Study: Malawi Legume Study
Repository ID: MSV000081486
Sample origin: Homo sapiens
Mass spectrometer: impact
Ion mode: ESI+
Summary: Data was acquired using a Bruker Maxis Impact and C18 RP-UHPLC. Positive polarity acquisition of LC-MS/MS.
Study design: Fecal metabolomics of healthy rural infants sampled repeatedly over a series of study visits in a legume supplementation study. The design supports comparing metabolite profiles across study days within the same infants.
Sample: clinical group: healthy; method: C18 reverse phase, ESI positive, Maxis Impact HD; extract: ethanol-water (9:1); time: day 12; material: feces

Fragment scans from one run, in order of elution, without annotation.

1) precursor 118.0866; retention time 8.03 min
118.087 | 100; 104.938 | 4; 94.944 | 15

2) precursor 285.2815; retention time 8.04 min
285.282 | 100; 283.097 | 6; 267.159 | 7; 251.912 | 8; 245.152 | 11; 218.115 | 8; 215.206 | 9; 173.153 | 6; 171.035 | 8; 160.043 | 10; 154.118 | 6; 139.112 | 8; 135.057 | 10; 118.096 | 7; 111.077 | 10; 103.075 | 8; 97.103 | 8; 95.083 | 11

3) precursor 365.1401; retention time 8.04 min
365.141 | 100; 363.284 | 9; 363.236 | 12; 363.176 | 4; 346.186 | 6; 319.144 | 5; 307.163 | 6; 278.766 | 6; 259.167 | 7; 253.939 | 6; 246.841 | 6; 235.134 | 6; 227.067 | 6; 226.956 | 7; 222.092 | 9; 203.054 | 9; 183.067 | 6; 175.115 | 7

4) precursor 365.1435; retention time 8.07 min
365.142 | 100; 335.082 | 4; 277.145 | 8; 276.135 | 4; 263.209 | 5; 243.110 | 9; 226.950 | 14; 187.036 | 4; 185.091 | 7; 184.897 | 5; 180.962 | 4; 169.036 | 9; 164.895 | 4; 158.962 | 5; 96.089 | 4; 91.981 | 4; 90.977 | 13; 86.103 | 5

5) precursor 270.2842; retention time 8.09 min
270.281 | 100; 252.284 | 4; 252.127 | 3; 237.196 | 5; 230.141 | 6; 229.061 | 4; 183.102 | 5; 171.090 | 4; 151.137 | 4; 150.071 | 5; 142.070 | 5; 135.004 | 3; 132.982 | 5; 110.103 | 4; 102.091 | 5; 97.102 | 4; 90.976 | 4

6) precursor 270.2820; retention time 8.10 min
270.282 | 100; 231.126 | 3; 230.142 | 15; 213.087 | 4; 211.044 | 4; 186.108 | 3; 135.008 | 3; 97.095 | 6; 83.085 | 4; 80.947 | 6

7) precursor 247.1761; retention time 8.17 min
229.125 | 9; 207.123 | 5; 205.114 | 5; 186.061 | 6; 164.100 | 5; 157.047 | 7; 148.093 | 6; 133.975 | 7; 125.092 | 21; 124.088 | 100; 107.963 | 8; 80.946 | 15

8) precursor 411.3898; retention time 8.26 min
409.276 | 6; 409.252 | 6; 393.379 | 8; 371.049 | 5; 351.182 | 7; 347.152 | 5; 345.763 | 4; 343.223 | 5; 274.936 | 5; 208.871 | 8; 205.903 | 5; 184.884 | 6; 127.112 | 9; 123.044 | 6; 110.104 | 14; 109.103 | 100; 109.084 | 13; 81.069 | 10

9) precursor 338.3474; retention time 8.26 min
338.345 | 100; 336.225 | 8; 321.326 | 13; 303.295 | 8; 296.337 | 8; 232.967 | 7; 214.104 | 6; 211.072 | 6; 179.115 | 7; 163.149 | 7; 153.158 | 8; 135.119 | 6; 125.096 | 7; 121.100 | 8; 98.105 | 7; 97.102 | 7; 82.949 | 6; 81.070 | 12

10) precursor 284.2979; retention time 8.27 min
284.300 | 100; 282.276 | 4; 280.744 | 7; 279.920 | 9; 267.274 | 7; 239.236 | 4; 216.103 | 4; 209.127 | 4; 185.111 | 5; 145.100 | 7; 141.019 | 4; 115.116 | 9; 89.060 | 6; 85.099 | 5; 84.088 | 7; 80.946 | 14

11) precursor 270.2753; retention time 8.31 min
255.239 | 47; 243.114 | 47; 231.123 | 32; 230.136 | 100; 213.117 | 51; 212.082 | 28; 212.044 | 33; 149.067 | 30; 148.088 | 40; 125.023 | 39; 124.085 | 37

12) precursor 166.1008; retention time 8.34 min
166.099 | 100; 150.073 | 2; 148.119 | 4; 148.088 | 17; 148.056 | 3; 125.084 | 9; 124.088 | 92; 123.078 | 3; 122.074 | 6; 121.076 | 3; 120.979 | 3; 107.061 | 6; 84.046 | 3; 80.946 | 3; 77.025 | 4

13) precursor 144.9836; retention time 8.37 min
144.982 | 13; 131.964 | 6; 122.966 | 5; 121.967 | 100; 104.046 | 3; 87.018 | 4

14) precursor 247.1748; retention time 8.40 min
247.171 | 19; 230.129 | 4; 214.972 | 7; 210.994 | 5; 208.083 | 4; 206.141 | 5; 204.129 | 8; 189.116 | 4; 169.073 | 6; 162.907 | 4; 159.091 | 5; 155.184 | 10; 149.092 | 7; 148.086 | 9; 125.091 | 8; 124.089 | 100

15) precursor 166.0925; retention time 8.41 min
148.984 | 3; 148.093 | 4; 125.090 | 7; 125.077 | 6; 124.088 | 100; 107.064 | 4; 83.061 | 2

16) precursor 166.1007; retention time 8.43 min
166.100 | 88; 151.011 | 2; 149.093 | 4; 149.073 | 3; 148.091 | 4; 147.095 | 2; 147.047 | 3; 126.095 | 2; 125.088 | 10; 125.074 | 14; 124.089 | 100; 122.073 | 2; 121.040 | 2; 111.036 | 4; 107.061 | 4; 84.043 | 2; 81.042 | 4

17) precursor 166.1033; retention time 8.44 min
155.899 | 3; 151.091 | 3; 151.022 | 4; 150.067 | 3; 148.088 | 17; 147.096 | 3; 126.087 | 5; 125.078 | 10; 124.089 | 100; 122.075 | 2; 120.081 | 2; 119.956 | 4; 108.058 | 3; 107.061 | 5; 95.966 | 6; 84.046 | 3

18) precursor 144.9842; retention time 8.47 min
144.986 | 26; 131.959 | 4; 121.967 | 100; 104.048 | 3; 103.957 | 4; 85.040 | 25

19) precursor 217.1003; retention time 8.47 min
177.101 | 100; 176.108 | 60; 167.059 | 91; 147.072 | 80; 90.976 | 71

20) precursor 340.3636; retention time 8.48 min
340.362 | 100; 338.113 | 15; 321.170 | 2; 297.938 | 2; 268.117 | 3; 239.144 | 2; 236.982 | 2; 200.919 | 2; 184.172 | 2; 174.087 | 2; 171.137 | 2; 163.911 | 3; 148.014 | 2; 142.123 | 2; 130.124 | 2; 107.967 | 2; 104.078 | 3; 88.078 | 4

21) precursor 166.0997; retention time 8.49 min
166.101 | 100; 150.069 | 2; 149.058 | 2; 148.084 | 6; 126.068 | 2; 125.079 | 10; 124.089 | 71; 115.963 | 2; 107.053 | 3; 84.959 | 3; 84.080 | 2; 84.044 | 2; 83.060 | 5

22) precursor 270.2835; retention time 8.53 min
270.280 | 100; 254.245 | 4; 231.121 | 4; 230.248 | 8; 230.138 | 18; 230.108 | 4; 148.078 | 5; 125.094 | 4; 80.944 | 3

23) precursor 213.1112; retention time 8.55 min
213.113 | 100; 195.139 | 10; 195.018 | 5; 173.115 | 7; 152.004 | 12; 145.041 | 9; 118.071 | 7; 80.944 | 6

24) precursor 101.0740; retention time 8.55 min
101.070 | 100; 83.085 | 12

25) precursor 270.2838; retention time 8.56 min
270.280 | 100; 249.239 | 9; 241.144 | 7; 234.025 | 5; 231.130 | 16; 230.141 | 21; 228.105 | 9; 199.067 | 10; 191.004 | 7; 174.111 | 7; 142.159 | 7; 124.087 | 5; 101.057 | 5

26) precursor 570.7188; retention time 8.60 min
570.720 | 100; 446.688 | 10; 356.922 | 9; 353.798 | 8; 317.890 | 9; 292.946 | 8; 291.210 | 7; 284.782 | 8; 273.185 | 11; 272.089 | 7; 248.163 | 8; 247.833 | 12; 215.140 | 8; 203.131 | 8; 186.113 | 7; 177.120 | 8; 175.135 | 19; 117.088 | 13

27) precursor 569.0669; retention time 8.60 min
567.372 | 69; 566.570 | 54; 564.074 | 56; 441.300 | 54; 386.778 | 61; 369.330 | 54; 310.313 | 100; 282.278 | 75; 233.024 | 61; 228.821 | 54; 206.139 | 63; 190.100 | 56; 186.129 | 63; 184.885 | 61; 117.093 | 59; 99.051 | 61; 87.976 | 81; 81.072 | 54

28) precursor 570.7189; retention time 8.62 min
570.716 | 100; 569.066 | 7; 568.555 | 6; 567.379 | 5; 563.379 | 5; 540.983 | 6; 482.767 | 5; 430.969 | 5; 402.926 | 5; 346.786 | 5; 309.246 | 5; 267.176 | 5; 234.177 | 8; 215.148 | 6; 186.115 | 5; 175.133 | 22; 117.090 | 24; 81.028 | 6

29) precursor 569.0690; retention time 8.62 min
487.340 | 51; 447.294 | 44; 400.264 | 39; 380.253 | 36; 341.192 | 39; 310.316 | 39; 306.203 | 39; 291.210 | 47; 284.804 | 35; 282.314 | 45; 282.280 | 58; 184.889 | 57; 175.134 | 52; 157.084 | 42; 148.089 | 35; 117.089 | 100; 83.059 | 36; 81.035 | 38

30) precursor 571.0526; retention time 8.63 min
571.053 | 100; 563.377 | 6; 553.443 | 6; 542.270 | 7; 464.708 | 5; 437.303 | 6; 432.801 | 7; 389.909 | 8; 312.122 | 6; 273.184 | 8; 267.183 | 5; 244.165 | 13; 233.180 | 7; 215.147 | 15; 186.126 | 16; 155.081 | 6; 117.090 | 20; 81.029 | 7

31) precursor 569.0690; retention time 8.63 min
567.432 | 44; 563.725 | 41; 555.155 | 38; 431.869 | 41; 425.326 | 37; 422.734 | 60; 380.233 | 65; 367.185 | 44; 350.255 | 52; 302.201 | 39; 294.934 | 37; 285.821 | 37; 251.026 | 35; 226.956 | 55; 117.086 | 100; 100.050 | 39; 87.044 | 52; 81.028 | 83

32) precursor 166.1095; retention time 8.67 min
150.997 | 3; 150.068 | 6; 149.080 | 3; 148.190 | 4; 148.087 | 6; 142.974 | 3; 139.083 | 3; 125.083 | 12; 124.152 | 4; 124.085 | 100; 124.063 | 5; 123.089 | 3; 107.059 | 5; 84.057 | 4; 84.042 | 6; 83.055 | 4

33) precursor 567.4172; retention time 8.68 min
565.556 | 97; 565.372 | 47; 564.381 | 45; 482.376 | 43; 467.312 | 51; 409.273 | 40; 380.745 | 71; 331.192 | 46; 322.200 | 40; 310.313 | 70; 282.296 | 55; 267.182 | 56; 243.115 | 40; 213.115 | 48; 186.124 | 100; 184.885 | 76; 117.091 | 62; 90.977 | 47

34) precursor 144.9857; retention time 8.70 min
144.983 | 37; 131.959 | 17; 124.090 | 4; 123.966 | 8; 122.972 | 5; 121.991 | 4; 121.965 | 100; 118.967 | 3; 104.044 | 9

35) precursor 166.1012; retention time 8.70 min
166.098 | 100; 150.060 | 2; 148.081 | 5; 125.083 | 5; 124.086 | 59; 123.090 | 1; 123.070 | 1; 118.964 | 2; 108.045 | 2; 107.058 | 2; 96.081 | 3; 84.041 | 3; 82.023 | 2

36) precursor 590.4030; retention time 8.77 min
590.398 | 81; 588.891 | 24; 588.555 | 32; 588.382 | 15; 587.553 | 100; 587.445 | 8; 571.046 | 7; 474.019 | 6; 308.876 | 6; 264.284 | 6; 215.146 | 13; 185.891 | 6; 184.888 | 15; 175.135 | 9; 157.156 | 7; 117.088 | 16; 104.104 | 6; 99.075 | 6

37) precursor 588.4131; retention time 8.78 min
585.538 | 28; 585.450 | 23; 584.514 | 26; 583.072 | 23; 540.127 | 21; 494.889 | 24; 476.906 | 25; 331.214 | 31; 305.872 | 35; 299.990 | 26; 273.194 | 27; 244.168 | 31; 186.124 | 46; 184.893 | 23; 175.133 | 27; 153.124 | 27; 117.091 | 100; 81.029 | 62

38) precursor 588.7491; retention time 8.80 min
585.476 | 28; 582.073 | 25; 428.903 | 25; 389.773 | 24; 371.246 | 52; 331.209 | 25; 313.189 | 33; 287.204 | 25; 273.191 | 25; 247.832 | 100; 233.179 | 42; 215.150 | 73; 186.120 | 58; 176.135 | 30; 175.135 | 42; 119.093 | 27; 117.090 | 45; 116.839 | 34

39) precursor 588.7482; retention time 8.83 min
447.301 | 15; 414.780 | 15; 302.207 | 31; 273.182 | 17; 267.180 | 45; 248.164 | 21; 247.836 | 19; 244.168 | 46; 233.173 | 45; 216.922 | 24; 215.147 | 46; 186.124 | 100; 175.137 | 46; 157.107 | 30; 117.091 | 55; 99.080 | 23; 99.043 | 19; 81.033 | 55

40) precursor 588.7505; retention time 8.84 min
505.337 | 27; 447.299 | 20; 331.237 | 26; 306.211 | 22; 302.707 | 17; 302.207 | 34; 273.696 | 30; 273.191 | 27; 271.149 | 18; 267.177 | 34; 244.169 | 46; 233.173 | 38; 215.146 | 49; 186.122 | 56; 175.130 | 51; 157.104 | 25; 117.090 | 100; 81.030 | 62

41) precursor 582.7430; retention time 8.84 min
562.537 | 38; 282.189 | 35; 281.250 | 63; 279.232 | 85; 263.246 | 100; 245.226 | 51; 244.172 | 59; 235.971 | 78; 234.174 | 36; 221.185 | 36; 215.150 | 72; 186.121 | 50; 175.128 | 52; 137.097 | 63; 117.092 | 62; 116.070 | 36; 87.044 | 51; 81.031 | 97

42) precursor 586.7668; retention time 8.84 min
584.391 | 23; 583.395 | 34; 561.357 | 19; 409.269 | 30; 400.784 | 20; 371.243 | 19; 299.138 | 19; 273.188 | 46; 267.177 | 19; 248.166 | 19; 247.829 | 22; 244.165 | 47; 233.184 | 28; 215.145 | 40; 186.125 | 75; 175.130 | 23; 117.091 | 100; 81.030 | 65

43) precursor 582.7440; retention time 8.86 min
456.328 | 66; 429.285 | 69; 333.906 | 47; 325.876 | 57; 281.245 | 45; 263.230 | 55; 248.159 | 49; 234.184 | 57; 229.143 | 97; 226.950 | 60; 215.145 | 100; 186.121 | 49; 184.886 | 61; 169.039 | 47; 135.103 | 45; 125.134 | 55; 117.085 | 68; 101.072 | 45

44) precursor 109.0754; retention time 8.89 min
109.076 | 100; 80.042 | 10

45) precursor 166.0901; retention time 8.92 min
150.126 | 2; 149.094 | 2; 148.088 | 12; 126.086 | 3; 125.085 | 8; 125.072 | 7; 124.086 | 100; 122.940 | 4; 108.005 | 2; 107.060 | 2; 97.075 | 3; 84.042 | 4; 83.059 | 2

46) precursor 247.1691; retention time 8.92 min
247.168 | 12; 231.122 | 3; 206.140 | 4; 165.113 | 5; 162.912 | 2; 150.078 | 3; 149.089 | 3; 131.071 | 4; 125.088 | 11; 124.086 | 100; 124.032 | 3; 123.094 | 3; 108.061 | 3; 107.061 | 5; 80.945 | 4

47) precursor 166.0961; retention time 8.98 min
166.096 | 100; 151.009 | 2; 149.114 | 4; 148.087 | 10; 125.093 | 2; 125.069 | 9; 124.087 | 82; 123.090 | 2; 123.060 | 4; 121.062 | 2; 84.044 | 2; 84.029 | 2

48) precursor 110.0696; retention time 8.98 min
110.070 | 100; 106.010 | 8; 97.008 | 11; 88.002 | 11

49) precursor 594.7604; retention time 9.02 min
591.390 | 13; 577.584 | 19; 577.554 | 12; 576.573 | 100; 504.941 | 19; 504.912 | 14; 371.775 | 14; 337.279 | 15; 313.274 | 14; 310.310 | 19; 264.267 | 66; 236.241 | 39; 226.955 | 20; 221.096 | 15; 184.891 | 14; 175.130 | 18; 152.970 | 13; 117.088 | 14

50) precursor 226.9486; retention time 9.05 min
175.087 | 4; 161.020 | 8; 158.963 | 30; 148.088 | 3; 132.008 | 5; 91.978 | 9; 90.976 | 100; 80.946 | 3

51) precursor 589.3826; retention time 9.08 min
589.384 | 13; 587.549 | 100; 587.386 | 2; 587.206 | 3; 585.012 | 3; 443.252 | 2; 411.286 | 3; 368.949 | 3; 354.902 | 3; 346.787 | 3; 235.959 | 3; 216.926 | 4; 195.970 | 4; 184.890 | 3; 133.105 | 3; 90.974 | 3; 87.041 | 4; 82.945 | 3

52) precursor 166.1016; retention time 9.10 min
166.098 | 100; 150.065 | 3; 149.069 | 4; 148.086 | 12; 126.068 | 2; 125.081 | 7; 124.086 | 99

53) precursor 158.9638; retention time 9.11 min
146.084 | 7; 135.961 | 4; 117.948 | 4; 90.977 | 100

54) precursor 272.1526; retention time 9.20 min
272.150 | 100; 270.279 | 55; 243.097 | 5; 238.119 | 7; 231.166 | 12; 231.142 | 14; 230.143 | 17; 227.038 | 7; 213.140 | 7; 213.118 | 10; 173.105 | 9; 158.194 | 5; 151.115 | 9; 136.008 | 7; 135.001 | 11; 128.966 | 6; 121.073 | 8; 103.094 | 5

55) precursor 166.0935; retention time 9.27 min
149.079 | 2; 148.085 | 10; 137.096 | 2; 125.081 | 7; 125.036 | 3; 124.087 | 100; 123.093 | 5; 122.072 | 2; 107.058 | 3; 85.048 | 4; 84.043 | 3

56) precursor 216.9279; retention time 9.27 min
199.167 | 11; 199.091 | 11; 177.094 | 15; 176.118 | 11; 172.075 | 10; 158.894 | 15; 148.978 | 9; 134.095 | 12; 116.059 | 8; 110.070 | 14; 90.974 | 49; 80.946 | 100

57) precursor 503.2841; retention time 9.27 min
503.282 | 100; 501.371 | 20; 501.335 | 16; 501.312 | 15; 501.267 | 14; 457.787 | 11; 457.269 | 10; 388.850 | 10; 364.982 | 12; 336.992 | 11; 331.937 | 10; 320.912 | 10; 320.803 | 29; 271.079 | 12; 184.889 | 15; 170.032 | 11; 148.010 | 12; 90.975 | 15

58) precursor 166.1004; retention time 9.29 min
166.097 | 100; 151.013 | 7; 148.086 | 11; 125.080 | 8; 124.113 | 2; 124.086 | 53; 124.028 | 2; 110.085 | 1; 107.059 | 4; 98.081 | 2; 84.043 | 2; 83.058 | 4; 80.948 | 1

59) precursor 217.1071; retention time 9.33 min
217.104 | 100; 189.124 | 5; 137.110 | 4; 133.932 | 3; 90.976 | 26; 80.947 | 22

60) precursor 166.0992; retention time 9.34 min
166.098 | 98; 149.068 | 4; 148.082 | 6; 126.086 | 2; 125.089 | 7; 125.075 | 5; 124.087 | 100; 120.084 | 2; 107.060 | 5; 84.046 | 5

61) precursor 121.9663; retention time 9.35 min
121.964 | 100; 107.988 | 9; 80.042 | 13

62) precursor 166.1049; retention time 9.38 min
150.065 | 4; 149.066 | 2; 148.086 | 13; 138.108 | 5; 125.083 | 7; 124.086 | 100; 107.058 | 5; 85.037 | 2; 84.041 | 3; 82.071 | 3; 81.043 | 2

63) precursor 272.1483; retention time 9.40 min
270.316 | 24; 270.281 | 58; 270.156 | 10; 232.122 | 12; 231.127 | 58; 230.140 | 100; 229.113 | 18; 228.133 | 12; 213.115 | 15; 211.109 | 14; 203.084 | 12; 190.107 | 11; 187.122 | 12; 156.172 | 12; 150.088 | 12; 148.087 | 19; 148.025 | 14; 134.094 | 10

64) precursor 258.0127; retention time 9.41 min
230.108 | 11; 190.018 | 16; 188.089 | 6; 173.085 | 8; 132.080 | 9; 126.091 | 8; 92.981 | 6; 90.975 | 100; 80.947 | 9

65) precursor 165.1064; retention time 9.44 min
148.086 | 26; 147.096 | 7; 147.055 | 4; 137.106 | 4; 136.038 | 4; 125.090 | 5; 125.068 | 5; 124.087 | 100; 124.049 | 7; 107.059 | 5; 95.897 | 3; 91.055 | 7; 83.059 | 9; 82.069 | 5

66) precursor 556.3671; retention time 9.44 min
556.373 | 54; 554.428 | 59; 554.377 | 81; 553.855 | 55; 553.356 | 100; 537.505 | 56; 522.971 | 42; 511.302 | 38; 490.324 | 38; 389.397 | 47; 383.208 | 34; 352.892 | 49; 321.910 | 45; 312.302 | 40; 264.273 | 73; 191.021 | 51; 121.102 | 35; 90.976 | 34

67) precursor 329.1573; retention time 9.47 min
329.153 | 100; 288.146 | 7; 283.155 | 12; 255.121 | 14; 247.104 | 10; 222.088 | 7; 207.123 | 23; 195.968 | 13; 191.017 | 8; 183.065 | 20; 165.118 | 7; 162.999 | 10; 162.906 | 13; 149.073 | 8; 137.057 | 17; 91.984 | 7; 90.976 | 67; 80.020 | 8

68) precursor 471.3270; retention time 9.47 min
471.329 | 100; 469.389 | 11; 469.315 | 8; 439.238 | 7; 424.241 | 6; 399.160 | 8; 335.171 | 6; 334.990 | 6; 329.139 | 6; 272.112 | 7; 259.008 | 8; 234.023 | 8; 208.983 | 8; 198.865 | 6; 196.103 | 10; 190.903 | 6; 168.038 | 6; 120.991 | 7

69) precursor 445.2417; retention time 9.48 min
445.243 | 94; 443.332 | 100; 443.264 | 13; 443.221 | 11; 442.397 | 6; 399.784 | 7; 399.238 | 13; 331.951 | 16; 327.170 | 7; 315.102 | 9; 279.139 | 6; 263.963 | 9; 216.922 | 8; 191.009 | 7; 184.891 | 9; 158.961 | 8; 89.062 | 7; 80.955 | 7

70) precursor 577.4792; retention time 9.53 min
577.480 | 100; 575.410 | 13; 575.360 | 11; 574.476 | 8; 574.381 | 5; 535.929 | 4; 403.261 | 4; 399.930 | 4; 350.277 | 10; 349.269 | 17; 287.193 | 5; 233.015 | 5; 220.950 | 4; 208.876 | 4; 198.091 | 4; 195.972 | 7; 133.089 | 4; 101.069 | 4

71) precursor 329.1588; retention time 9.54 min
329.160 | 100; 327.384 | 6; 327.136 | 8; 314.177 | 7; 296.337 | 6; 283.150 | 14; 273.106 | 6; 229.105 | 7; 226.948 | 5; 219.137 | 7; 158.961 | 19; 149.062 | 7; 148.001 | 6; 137.057 | 6; 125.078 | 6; 90.975 | 11; 87.978 | 8; 87.041 | 8

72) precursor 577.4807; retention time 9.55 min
577.484 | 100; 575.833 | 3; 575.505 | 4; 575.415 | 19; 575.366 | 7; 513.273 | 4; 349.273 | 20; 349.218 | 3; 317.877 | 5; 295.888 | 3; 293.199 | 4; 283.994 | 3; 233.026 | 4; 216.925 | 3; 213.961 | 3; 170.029 | 5; 168.045 | 3; 123.022 | 3

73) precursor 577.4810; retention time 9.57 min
577.480 | 100; 575.418 | 10; 575.363 | 16; 574.370 | 8; 508.076 | 7; 493.009 | 7; 350.288 | 14; 349.268 | 17; 337.040 | 7; 287.157 | 7; 263.959 | 6; 263.123 | 7; 256.965 | 6; 234.010 | 7; 229.139 | 7; 195.970 | 9; 154.977 | 7; 87.978 | 7

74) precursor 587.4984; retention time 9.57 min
587.504 | 100; 584.723 | 13; 584.399 | 25; 584.066 | 17; 494.897 | 17; 474.312 | 8; 362.188 | 7; 337.089 | 7; 311.298 | 11; 298.310 | 9; 253.932 | 7; 247.240 | 12; 235.963 | 26; 228.060 | 9; 193.007 | 8; 180.112 | 8; 151.115 | 8; 123.038 | 8
